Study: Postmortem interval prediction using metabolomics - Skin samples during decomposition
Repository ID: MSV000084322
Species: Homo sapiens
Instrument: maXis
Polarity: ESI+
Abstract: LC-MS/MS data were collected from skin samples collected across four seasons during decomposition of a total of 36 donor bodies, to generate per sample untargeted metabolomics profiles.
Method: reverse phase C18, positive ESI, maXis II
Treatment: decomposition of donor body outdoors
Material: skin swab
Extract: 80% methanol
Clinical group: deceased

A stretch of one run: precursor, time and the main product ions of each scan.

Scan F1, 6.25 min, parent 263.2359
m/z, Intensity
95.071, 31
95.087, 34
101.036, 7
107.086, 18
109.096, 24
111.078, 35
137.089, 18
139.137, 25
147.107, 21
151.146, 30
155.139, 14
165.160, 18
166.161, 8
170.140, 7
175.149, 22
180.180, 15
189.057, 7
203.180, 21
207.183, 27
209.154, 18
215.028, 15
217.005, 21
217.189, 26
227.160, 19
239.102, 19
241.140, 4
243.808, 14
245.220, 100
246.232, 53

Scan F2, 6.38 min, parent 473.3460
m/z, Intensity
89.875, 5
95.087, 5
121.091, 4
133.085, 8
141.116, 5
161.065, 5
161.140, 8
177.110, 9
177.175, 4
181.121, 6
184.085, 4
207.172, 8
220.093, 6
231.081, 4
232.079, 5
232.107, 4
261.115, 4
295.154, 5
299.118, 4
304.113, 5
313.136, 4
313.240, 10
315.210, 6
325.252, 4
329.176, 4
332.193, 4
359.206, 4
374.242, 4
382.184, 4
382.218, 4
385.288, 7
412.110, 6
438.236, 5
457.325, 5
471.290, 14
473.341, 100

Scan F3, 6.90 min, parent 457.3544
m/z, Intensity
85.094, 2
114.056, 2
133.092, 2
137.115, 2
159.116, 2
163.115, 2
177.087, 2
189.094, 3
189.162, 6
190.173, 3
193.181, 4
197.126, 2
206.157, 2
207.140, 4
207.173, 17
209.186, 3
211.148, 3
215.121, 3
229.124, 3
229.160, 16
231.173, 3
233.153, 10
234.164, 2
247.114, 2
247.169, 2
313.262, 2
335.160, 3
395.278, 2
423.318, 3
437.334, 7
437.405, 2
438.321, 4
440.361, 3
455.275, 3
455.351, 44
457.350, 100

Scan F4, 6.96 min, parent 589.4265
m/z, Intensity
133.079, 3
134.088, 5
137.128, 3
169.080, 3
169.157, 4
173.140, 3
178.063, 3
181.122, 3
185.063, 3
189.103, 4
189.158, 4
203.142, 3
203.183, 3
247.256, 3
273.100, 4
293.250, 3
301.136, 3
339.252, 3
355.275, 3
358.092, 3
359.139, 3
385.165, 4
391.342, 5
399.286, 5
409.325, 5
428.367, 3
431.305, 3
431.356, 5
473.724, 3
517.818, 3
570.392, 3
570.438, 4
573.363, 3
586.451, 3
587.376, 5
589.430, 100

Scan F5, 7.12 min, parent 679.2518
m/z, Intensity
128.071, 2
163.031, 3
193.127, 2
205.184, 2
209.121, 2
229.178, 2
242.106, 2
247.109, 2
250.059, 2
259.060, 3
293.216, 2
321.286, 3
323.144, 3
337.042, 5
337.104, 59
338.099, 8
351.302, 3
363.183, 2
365.003, 3
365.130, 100
366.103, 5
366.135, 26
367.149, 2
425.337, 3
457.115, 2
493.335, 4
498.409, 4
537.305, 3
553.377, 2
556.211, 2
630.357, 2
666.842, 2
677.237, 7
677.331, 3
677.480, 40
679.254, 4

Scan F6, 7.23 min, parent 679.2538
m/z, Intensity
136.996, 2
164.158, 2
179.105, 2
193.038, 2
227.123, 5
230.164, 2
239.140, 2
249.206, 2
256.216, 2
289.246, 2
315.948, 2
317.095, 2
319.194, 2
337.095, 33
338.103, 6
339.112, 2
350.296, 3
351.321, 3
365.029, 4
365.136, 85
366.088, 4
366.136, 11
367.137, 3
451.308, 2
461.223, 3
476.342, 3
479.304, 2
481.280, 2
676.384, 2
676.476, 3
677.311, 4
677.479, 100

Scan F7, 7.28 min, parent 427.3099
m/z, Intensity
95.081, 50
97.060, 39
107.038, 41
109.105, 80
123.074, 58
139.103, 52
143.070, 45
163.167, 42
165.090, 56
183.145, 40
187.136, 55
192.166, 45
211.137, 50
213.168, 42
227.184, 62
230.168, 39
239.181, 52
243.141, 86
271.234, 42
287.179, 45
289.294, 43
295.061, 42
313.239, 44
333.015, 40
339.274, 42
340.255, 53
356.198, 42
368.337, 62
391.307, 41
401.378, 49
409.335, 78
410.342, 55
411.308, 53
411.339, 60
412.359, 50
425.314, 100

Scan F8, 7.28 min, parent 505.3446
m/z, Intensity
109.100, 4
123.119, 6
185.107, 5
185.137, 4
189.101, 7
193.133, 4
199.096, 3
201.102, 6
221.140, 7
233.106, 6
235.146, 9
242.077, 4
243.119, 4
250.143, 4
259.203, 4
260.154, 4
261.146, 4
263.238, 4
267.169, 4
269.108, 5
321.234, 6
336.256, 4
337.059, 4
347.196, 4
349.280, 6
351.225, 4
355.281, 4
360.671, 4
428.362, 4
460.260, 5
467.338, 5
485.359, 6
489.362, 4
497.865, 5
502.308, 6
505.352, 100

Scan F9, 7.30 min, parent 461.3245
m/z, Intensity
95.085, 7
134.110, 6
141.163, 4
147.114, 7
164.144, 6
176.087, 6
185.089, 5
185.118, 5
203.087, 4
205.090, 5
225.097, 7
259.132, 6
259.207, 5
260.208, 5
286.227, 6
299.164, 5
313.270, 7
316.300, 5
344.247, 5
346.240, 5
362.164, 5
396.332, 5
405.421, 5
422.358, 9
423.358, 7
425.227, 5
425.300, 5
433.284, 6
435.382, 7
440.358, 13
458.295, 6
458.334, 9
458.374, 5
459.320, 6
459.382, 5
461.322, 100

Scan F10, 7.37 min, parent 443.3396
m/z, Intensity
83.088, 9
95.053, 8
135.080, 11
149.060, 9
152.009, 7
153.097, 11
161.085, 11
171.067, 10
199.137, 7
201.176, 9
209.130, 8
247.166, 8
259.032, 8
261.252, 7
271.183, 7
273.170, 7
275.285, 9
287.182, 9
293.130, 7
299.193, 9
309.211, 7
313.150, 7
313.215, 7
315.097, 9
327.220, 15
351.229, 7
369.309, 9
404.331, 7
405.320, 8
425.355, 10
427.312, 12
440.265, 9
441.266, 11
441.324, 31
441.378, 12
443.339, 100

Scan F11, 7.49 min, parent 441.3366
m/z, Intensity
109.098, 22
125.127, 18
135.108, 18
137.137, 23
139.143, 17
148.967, 19
149.135, 34
155.085, 26
161.132, 24
173.126, 21
183.120, 18
190.159, 21
196.130, 19
199.066, 24
200.100, 18
217.158, 17
227.125, 18
243.149, 26
245.115, 18
247.130, 18
247.243, 19
285.159, 19
286.193, 19
307.239, 18
309.228, 18
311.264, 24
322.246, 20
353.323, 22
380.296, 26
405.352, 18
408.346, 23
421.322, 22
423.262, 37
423.327, 100
423.367, 21
425.335, 20

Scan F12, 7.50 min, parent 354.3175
m/z, Intensity
90.031, 22
113.071, 41
172.090, 31
209.150, 21
213.166, 29
222.046, 19
243.050, 9
270.311, 13
277.150, 11
312.304, 21
313.982, 8
331.207, 27
331.289, 100
332.263, 29
335.257, 29
335.278, 28
336.297, 34
337.315, 26
339.192, 41
354.321, 88

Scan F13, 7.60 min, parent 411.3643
m/z, Intensity
79.057, 40
97.096, 29
111.121, 38
123.114, 42
131.097, 26
149.066, 36
157.100, 40
175.109, 43
177.070, 32
177.133, 28
179.149, 25
181.096, 42
188.152, 28
199.073, 32
205.157, 44
213.095, 38
229.125, 36
239.178, 26
247.166, 48
252.197, 29
253.167, 24
257.183, 29
261.213, 34
265.217, 28
266.138, 32
307.256, 25
327.168, 47
376.315, 53
377.199, 23
377.283, 23
392.339, 38
393.361, 58
394.324, 30
395.339, 48
409.264, 33
411.364, 100

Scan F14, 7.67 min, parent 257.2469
m/z, Intensity
90.997, 2
95.069, 2
117.071, 9
119.088, 11
135.120, 5
136.896, 3
169.087, 8
171.116, 8
173.148, 11
187.145, 3
187.171, 5
201.173, 7
201.835, 2
212.181, 2
238.154, 5
239.117, 3
240.142, 9
249.835, 2
257.244, 100

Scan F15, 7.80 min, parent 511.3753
m/z, Intensity
121.094, 12
133.107, 14
149.123, 13
161.124, 16
173.078, 14
173.126, 16
185.143, 13
186.144, 13
187.109, 31
187.150, 100
188.126, 24
189.161, 34
191.183, 11
201.164, 35
202.174, 12
203.177, 17
215.118, 18
229.138, 12
233.069, 17
243.201, 19
247.140, 12
247.175, 18
248.164, 13
249.080, 20
249.171, 13
261.101, 13
261.186, 13
275.198, 11
289.216, 17
291.195, 13
323.251, 19
327.202, 12
391.320, 11
451.289, 16
451.321, 25
452.362, 18

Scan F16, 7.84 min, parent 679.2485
m/z, Intensity
117.097, 5
128.116, 3
156.134, 3
179.044, 4
189.099, 12
193.135, 5
209.219, 4
245.108, 5
245.233, 5
250.148, 4
255.060, 4
275.206, 3
281.116, 4
294.166, 4
297.219, 4
315.184, 5
315.290, 5
331.227, 3
337.104, 38
338.101, 16
364.975, 4
365.132, 100
366.095, 3
366.128, 8
366.154, 6
367.110, 4
367.160, 5
395.247, 4
439.249, 3
449.317, 4
451.263, 4
489.332, 4
675.477, 7
677.323, 4
677.399, 6
677.453, 10

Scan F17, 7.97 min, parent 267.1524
m/z, Intensity
147.005, 6
186.209, 6
230.280, 6
232.849, 6
249.072, 19
265.261, 18
267.155, 100

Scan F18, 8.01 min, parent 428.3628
m/z, Intensity
95.090, 68
110.097, 79
121.094, 100
135.115, 38
137.104, 57
149.124, 55
172.108, 58
173.099, 56
185.132, 55
206.181, 57
219.177, 44
235.158, 68
247.166, 64
248.204, 38
256.217, 51
259.242, 55
271.176, 55
282.141, 80
299.141, 53
314.158, 64
316.259, 58
324.257, 48
343.192, 67
355.309, 46
363.323, 53
367.339, 57
375.399, 68
385.338, 48
391.352, 52
393.365, 41
394.326, 46
401.266, 47
409.316, 60
411.351, 52
413.236, 44
413.346, 92

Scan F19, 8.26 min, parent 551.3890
m/z, Intensity
81.069, 6
95.088, 9
97.064, 7
169.123, 6
211.080, 14
223.808, 2
227.207, 4
256.234, 5
258.121, 2
270.207, 5
277.199, 5
283.268, 4
292.271, 4
293.193, 6
295.115, 5
307.193, 3
326.244, 5
340.302, 3
341.321, 3
405.156, 2
410.309, 2
413.217, 4
414.197, 2
436.392, 3
496.351, 3
511.426, 2
513.406, 3
533.458, 3
534.468, 2
548.391, 4
548.443, 2
549.369, 36
549.445, 3
551.388, 100

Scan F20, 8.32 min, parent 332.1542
m/z, Intensity
105.043, 16
149.025, 19
149.059, 100
150.034, 22
151.105, 12
154.988, 15
168.159, 7
213.111, 7
277.089, 4
301.172, 7
330.337, 27

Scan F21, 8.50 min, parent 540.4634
m/z, Intensity
94.078, 9
110.095, 7
121.066, 5
126.092, 7
127.087, 6
138.086, 9
139.102, 8
159.122, 5
170.099, 6
174.117, 9
219.133, 6
227.131, 11
249.187, 6
253.034, 7
283.231, 7
283.276, 7
293.216, 6
299.156, 5
299.285, 5
310.141, 6
381.262, 6
381.332, 5
385.326, 7
395.162, 5
405.271, 6
427.277, 6
474.434, 7
507.425, 8
522.354, 5
522.405, 6
522.444, 11
522.481, 5
523.364, 5
523.429, 11
537.398, 5
540.461, 100

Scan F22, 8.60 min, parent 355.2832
m/z, Intensity
123.113, 20
149.987, 8
187.113, 25
191.900, 5
221.141, 14
222.052, 23
241.065, 17
243.238, 35
267.005, 17
279.238, 21
349.398, 8
355.282, 100

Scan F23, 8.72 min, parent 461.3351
m/z, Intensity
95.049, 14
118.090, 11
119.089, 15
157.125, 9
173.097, 16
175.113, 13
181.120, 19
203.096, 12
217.176, 11
225.050, 13
249.115, 22
263.182, 13
291.085, 7
299.068, 9
302.257, 10
303.233, 24
304.222, 10
316.211, 9
340.203, 5
420.021, 8
429.285, 9
431.371, 9
443.283, 14
443.346, 15
444.341, 6
445.346, 12
446.474, 4
453.862, 6
459.289, 11
459.349, 9
461.334, 100

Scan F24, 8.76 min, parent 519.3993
m/z, Intensity
169.114, 25
171.140, 56
185.143, 23
193.130, 20
233.112, 14
235.199, 8
243.167, 26
247.211, 19
259.250, 27
261.141, 40
262.138, 20
262.159, 11
279.161, 26
319.201, 19
319.229, 29
320.203, 12
320.235, 11
329.247, 26
378.284, 13
388.259, 15
421.343, 24
429.305, 13
431.309, 18
441.382, 27
442.321, 8
442.361, 11
479.357, 16
481.287, 19
481.327, 24
481.364, 30
491.383, 12
501.477, 18
517.284, 26
517.371, 27
517.421, 9
519.394, 100

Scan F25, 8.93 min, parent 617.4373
m/z, Intensity
172.047, 6
173.140, 8
179.113, 5
180.162, 8
196.097, 5
223.051, 5
223.090, 7
247.231, 5
263.191, 5
271.166, 6
278.176, 6
290.273, 4
293.194, 5
310.275, 5
322.247, 6
323.199, 5
333.165, 13
334.159, 14
334.216, 5
335.176, 8
338.236, 16
343.279, 5
370.143, 6
409.366, 5
411.358, 8
421.347, 7
433.224, 5
488.796, 8
528.235, 6
585.468, 5
600.483, 11
614.494, 10
615.346, 5
615.430, 17
615.531, 6
617.433, 100

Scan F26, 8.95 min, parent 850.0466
m/z, Intensity
95.088, 28
101.091, 31
173.156, 24
178.071, 22
183.121, 27
199.157, 24
217.083, 41
223.147, 24
227.122, 22
233.174, 29
236.967, 34
245.189, 25
245.875, 24
271.937, 24
285.034, 26
300.698, 26
359.928, 24
365.113, 30
375.152, 22
379.753, 23
407.210, 30
451.309, 26
517.417, 22
533.265, 27
533.345, 28
552.043, 23
675.994, 23
807.906, 39
807.953, 90
808.009, 78
808.999, 100
828.523, 22
831.568, 23
846.599, 42
847.611, 25
850.034, 39

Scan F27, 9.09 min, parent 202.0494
m/z, Intensity
89.015, 17
123.895, 5
135.941, 6
182.041, 20
202.049, 100

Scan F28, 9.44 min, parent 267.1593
m/z, Intensity
165.018, 49
183.866, 78
213.271, 51
249.135, 81
261.954, 51
265.126, 100

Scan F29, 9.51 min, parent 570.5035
m/z, Intensity
95.088, 14
109.097, 19
153.132, 20
171.104, 14
183.068, 25
183.136, 25
184.145, 13
189.114, 20
234.221, 14
249.170, 14
252.220, 12
279.199, 26
279.225, 38
280.226, 20
295.180, 11
295.232, 11
297.238, 100
298.222, 14
298.249, 28
299.247, 14
303.146, 11
309.111, 17
324.928, 15
363.896, 12
364.277, 10
367.731, 13
381.330, 13
393.361, 14
401.226, 19
412.333, 15
429.347, 14
536.464, 14
538.465, 10
544.207, 10
567.435, 27
568.492, 10

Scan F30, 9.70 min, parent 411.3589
m/z, Intensity
111.116, 13
145.095, 5
163.148, 8
175.111, 10
195.116, 9
198.126, 3
199.148, 11
250.148, 12
271.198, 11
303.260, 11
327.278, 6
362.961, 3
378.053, 3
392.025, 3
407.229, 6
411.355, 100

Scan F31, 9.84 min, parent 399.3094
m/z, Intensity
111.120, 25
137.858, 4
153.163, 7
211.088, 8
212.766, 4
215.078, 4
227.174, 9
293.110, 4
299.115, 13
317.123, 14
337.038, 14
337.084, 8
339.119, 11
346.794, 3
379.309, 10
386.985, 4
397.187, 12
397.267, 7
397.298, 16
397.328, 13
397.432, 3
399.311, 100

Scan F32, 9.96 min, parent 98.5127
m/z, Intensity
74.907, 48
83.985, 60
86.988, 69
86.999, 83
88.004, 68
89.008, 20
89.019, 19
96.013, 54
97.007, 100
